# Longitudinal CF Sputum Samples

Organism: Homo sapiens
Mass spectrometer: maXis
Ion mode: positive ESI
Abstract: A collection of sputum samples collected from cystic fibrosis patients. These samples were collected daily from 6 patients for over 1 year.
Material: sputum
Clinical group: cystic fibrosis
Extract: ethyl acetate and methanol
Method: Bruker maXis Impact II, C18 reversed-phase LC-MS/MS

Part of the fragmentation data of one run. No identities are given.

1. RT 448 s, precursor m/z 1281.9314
    [184.074,183]
    [204.081,43]
    [524.372,886]
    [525.373,248]
    [526.373,91]
    [546.311,42]
    [546.348,169]
    [547.352,72]
    [551.388,63]
    [758.569,477]
    [759.574,181]
    [760.581,169]
    [761.593,51]
    [761.619,57]
    [767.578,43]
    [770.608,60]
    [861.656,52]
    [1281.929,999]

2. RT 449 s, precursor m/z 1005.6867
    [104.107,130]
    [123.084,67]
    [184.076,116]
    [247.122,66]
    [294.136,72]
    [341.306,102]
    [482.326,201]
    [524.372,999]
    [525.371,307]
    [544.374,68]
    [546.354,170]
    [547.357,93]
    [572.356,122]
    [630.399,93]
    [705.595,77]
    [706.554,67]
    [766.581,84]
    [931.466,67]

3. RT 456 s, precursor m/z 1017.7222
    [184.071,234]
    [366.141,54]
    [422.110,41]
    [468.346,44]
    [510.382,133]
    [532.366,89]
    [550.384,999]
    [551.390,431]
    [552.389,121]
    [552.434,46]
    [573.377,43]
    [657.232,88]
    [703.570,44]
    [758.545,49]
    [761.585,40]
    [780.546,40]
    [835.704,46]

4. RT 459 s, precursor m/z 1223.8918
    [184.072,255]
    [366.136,61]
    [466.325,47]
    [756.588,56]
    [758.565,999]
    [759.571,450]
    [760.577,576]
    [761.583,204]

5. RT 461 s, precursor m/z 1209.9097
    [184.073,221]
    [466.334,76]
    [508.375,121]
    [509.377,58]
    [510.397,47]
    [605.559,74]
    [606.568,50]
    [742.568,88]
    [744.587,999]
    [745.586,379]
    [746.585,296]
    [747.575,83]
    [766.576,53]
    [778.562,48]
    [780.553,62]
    [782.571,82]
    [784.624,49]
    [792.590,53]

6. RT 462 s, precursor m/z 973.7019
    [264.265,484]
    [265.274,136]
    [295.980,104]
    [508.375,999]
    [509.384,213]
    [510.392,606]
    [511.397,107]
    [606.368,107]
    [612.599,148]
    [628.600,124]
    [630.616,818]
    [631.625,492]
    [632.637,282]
    [633.633,106]
    [780.554,120]
    [955.711,117]
    [956.750,157]
    [957.750,187]

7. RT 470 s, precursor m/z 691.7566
    [184.073,999]
    [185.073,117]
    [200.136,49]
    [382.271,44]
    [551.510,52]
    [689.567,71]
    [691.756,90]

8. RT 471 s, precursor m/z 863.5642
    [93.070,49]
    [109.101,70]
    [121.104,81]
    [123.120,69]
    [184.071,421]
    [245.225,54]
    [247.239,66]
    [264.265,211]
    [409.268,58]
    [474.362,50]
    [520.507,204]
    [521.507,116]
    [601.505,60]
    [603.533,999]
    [604.538,438]
    [605.542,291]
    [606.552,148]
    [676.533,54]

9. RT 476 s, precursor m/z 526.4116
    [86.097,69]
    [89.074,84]
    [104.105,110]
    [123.118,227]
    [155.014,66]
    [176.092,60]
    [184.071,299]
    [195.103,74]
    [240.101,60]
    [255.230,744]
    [256.237,143]
    [267.102,59]
    [312.288,999]
    [313.291,176]
    [339.288,63]
    [341.310,79]
    [524.406,67]
    [526.410,107]

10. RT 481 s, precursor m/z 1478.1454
    [184.070,226]
    [364.260,135]
    [719.598,111]
    [720.581,254]
    [721.591,149]
    [724.519,128]
    [734.579,118]
    [735.563,129]
    [744.568,177]
    [745.587,262]
    [752.545,155]
    [758.567,999]
    [759.577,236]
    [760.583,358]
    [761.599,159]
    [770.616,142]
    [771.612,156]
    [782.568,109]

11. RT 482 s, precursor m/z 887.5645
    [184.072,385]
    [264.272,99]
    [283.023,56]
    [289.251,52]
    [341.303,259]
    [342.315,69]
    [548.539,97]
    [627.532,999]
    [628.536,305]
    [629.545,371]
    [630.542,146]
    [631.560,61]

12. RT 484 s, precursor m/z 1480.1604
    [184.071,166]
    [720.582,117]
    [721.590,149]
    [732.566,125]
    [734.569,822]
    [735.574,128]
    [744.579,144]
    [746.606,113]
    [751.558,103]
    [758.567,999]
    [759.574,400]
    [760.580,825]
    [761.587,293]
    [762.597,138]
    [786.595,98]
    [1477.143,110]
    [1478.145,462]
    [1480.166,469]

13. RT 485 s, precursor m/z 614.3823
    [123.042,63]
    [138.054,710]
    [139.059,75]
    [144.068,81]
    [168.066,600]
    [169.071,121]
    [186.076,394]
    [204.086,852]
    [205.088,99]
    [264.268,999]
    [265.269,222]
    [282.279,231]
    [366.138,203]
    [502.494,268]
    [504.510,86]
    [520.509,739]
    [521.513,159]
    [522.511,126]

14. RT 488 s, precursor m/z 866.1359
    [184.072,115]
    [339.292,73]
    [366.133,66]
    [389.304,76]
    [410.201,73]
    [520.505,125]
    [521.513,62]
    [541.539,60]
    [603.531,999]
    [604.537,663]
    [605.550,414]
    [606.543,101]
    [607.572,136]
    [845.631,63]
    [862.156,68]
    [862.634,84]
    [864.570,68]
    [866.125,260]

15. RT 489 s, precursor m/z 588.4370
    [104.107,964]
    [105.110,91]
    [124.999,367]
    [136.117,46]
    [163.076,70]
    [181.028,55]
    [181.081,61]
    [184.072,913]
    [185.080,101]
    [240.105,60]
    [251.118,44]
    [261.148,46]
    [307.153,57]
    [341.325,76]
    [397.174,45]
    [530.363,43]
    [570.423,66]
    [588.434,999]

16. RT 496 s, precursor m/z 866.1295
    [120.081,77]
    [264.266,58]
    [366.133,59]
    [389.306,93]
    [504.315,55]
    [509.283,52]
    [520.506,169]
    [521.481,84]
    [540.529,61]
    [603.534,999]
    [604.535,510]
    [605.549,378]
    [606.543,105]
    [616.869,53]
    [744.596,61]
    [844.611,96]
    [862.470,64]
    [866.128,290]

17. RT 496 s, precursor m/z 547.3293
    [99.044,60]
    [133.099,74]
    [137.129,59]
    [184.072,105]
    [210.087,56]
    [245.180,62]
    [263.046,156]
    [319.110,559]
    [320.119,70]
    [375.171,999]
    [376.173,192]
    [393.178,106]
    [408.373,68]
    [431.234,299]
    [431.302,63]
    [432.248,87]
    [487.295,123]
    [492.282,56]

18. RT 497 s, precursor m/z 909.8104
    [184.070,97]
    [192.136,100]
    [283.022,79]
    [299.247,77]
    [425.206,71]
    [469.207,85]
    [477.352,76]
    [537.367,74]
    [548.396,74]
    [584.559,109]
    [629.552,80]
    [631.635,82]
    [712.528,75]
    [792.575,94]
    [799.036,97]
    [906.733,151]
    [907.755,81]
    [909.807,999]

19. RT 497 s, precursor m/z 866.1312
    [129.102,60]
    [153.094,59]
    [184.073,179]
    [289.992,61]
    [382.187,80]
    [389.307,73]
    [520.507,240]
    [521.515,159]
    [522.516,90]
    [603.531,999]
    [603.590,60]
    [604.540,483]
    [605.550,253]
    [606.542,187]
    [808.458,59]
    [845.609,76]
    [862.607,71]
    [866.121,189]

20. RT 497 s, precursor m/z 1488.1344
    [184.072,57]
    [720.602,43]
    [728.550,47]
    [734.568,372]
    [735.575,119]
    [736.575,71]
    [744.590,117]
    [758.567,351]
    [759.569,253]
    [760.583,999]
    [761.585,546]
    [762.591,158]
    [763.611,45]
    [766.575,67]
    [784.582,206]
    [785.593,96]
    [786.591,177]
    [787.591,52]

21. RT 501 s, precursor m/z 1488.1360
    [184.071,175]
    [732.546,63]
    [734.571,272]
    [735.568,171]
    [746.599,62]
    [758.567,386]
    [759.574,185]
    [760.584,999]
    [761.585,526]
    [762.589,181]
    [763.608,62]
    [766.563,57]
    [782.566,61]
    [783.578,50]
    [784.582,151]
    [785.581,69]
    [786.594,106]
    [787.606,59]

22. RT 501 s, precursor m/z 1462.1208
    [184.070,107]
    [185.076,51]
    [689.550,72]
    [720.594,60]
    [734.571,577]
    [735.575,413]
    [736.579,153]
    [737.588,58]
    [746.600,76]
    [758.566,422]
    [759.575,114]
    [760.584,999]
    [761.588,498]
    [762.590,135]
    [784.575,50]
    [801.638,50]
    [806.566,56]
    [1462.137,47]

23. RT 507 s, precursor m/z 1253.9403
    [184.073,204]
    [494.344,40]
    [756.551,42]
    [757.559,59]
    [758.572,426]
    [759.573,185]
    [760.584,999]
    [761.587,393]
    [762.590,191]
    [781.551,63]
    [782.576,85]
    [783.562,48]
    [784.585,44]

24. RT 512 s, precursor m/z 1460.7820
    [184.070,84]
    [339.297,58]
    [689.551,72]
    [733.555,57]
    [734.569,999]
    [735.568,491]
    [736.549,71]
    [736.587,95]
    [738.497,56]
    [746.598,104]
    [755.598,56]
    [758.569,560]
    [759.565,154]
    [760.579,918]
    [761.582,335]
    [782.384,121]
    [968.484,72]
    [1458.121,55]

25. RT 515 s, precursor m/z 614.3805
    [126.052,163]
    [138.054,879]
    [144.064,85]
    [168.066,623]
    [186.076,361]
    [204.085,285]
    [252.266,100]
    [264.267,999]
    [265.271,137]
    [282.282,87]
    [335.165,286]
    [336.168,61]
    [366.134,253]
    [491.491,61]
    [502.500,202]
    [503.500,111]
    [520.508,639]
    [521.510,231]

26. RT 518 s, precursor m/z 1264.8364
    [184.073,239]
    [734.567,999]
    [735.570,470]
    [736.572,140]
    [744.590,41]
    [746.609,58]
    [760.571,55]
    [761.578,50]
    [782.560,82]
    [784.581,88]
    [786.598,51]

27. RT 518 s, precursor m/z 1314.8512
    [184.071,560]
    [366.135,106]
    [564.418,111]
    [721.582,136]
    [756.564,102]
    [758.559,147]
    [760.584,193]
    [780.543,288]
    [782.555,527]
    [783.568,217]
    [784.579,999]
    [785.586,639]
    [786.596,573]
    [787.589,460]
    [788.604,135]
    [796.612,102]
    [818.593,96]
    [822.640,122]

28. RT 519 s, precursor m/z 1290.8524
    [184.073,581]
    [185.076,102]
    [564.439,164]
    [734.564,139]
    [756.552,167]
    [758.570,232]
    [759.582,130]
    [760.580,999]
    [761.595,484]
    [762.591,177]
    [768.575,82]
    [781.556,103]
    [782.567,371]
    [783.571,119]
    [786.606,80]
    [806.560,205]
    [808.561,92]
    [923.003,82]

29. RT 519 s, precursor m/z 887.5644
    [95.086,80]
    [184.073,999]
    [203.178,130]
    [233.153,72]
    [267.265,62]
    [283.017,189]
    [341.300,537]
    [342.308,199]
    [548.535,110]
    [627.532,506]
    [628.540,465]
    [629.547,494]
    [630.546,114]
    [742.428,67]
    [811.358,72]
    [884.747,96]
    [885.734,106]
    [887.554,70]

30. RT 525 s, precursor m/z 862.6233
    [110.018,46]
    [121.112,43]
    [130.067,59]
    [184.074,999]
    [185.077,138]
    [187.090,41]
    [288.142,42]
    [389.299,50]
    [405.198,53]
    [502.489,54]
    [520.511,114]
    [521.512,44]
    [603.535,173]
    [604.532,173]
    [606.544,55]
    [721.637,41]
    [844.609,81]
    [859.749,47]
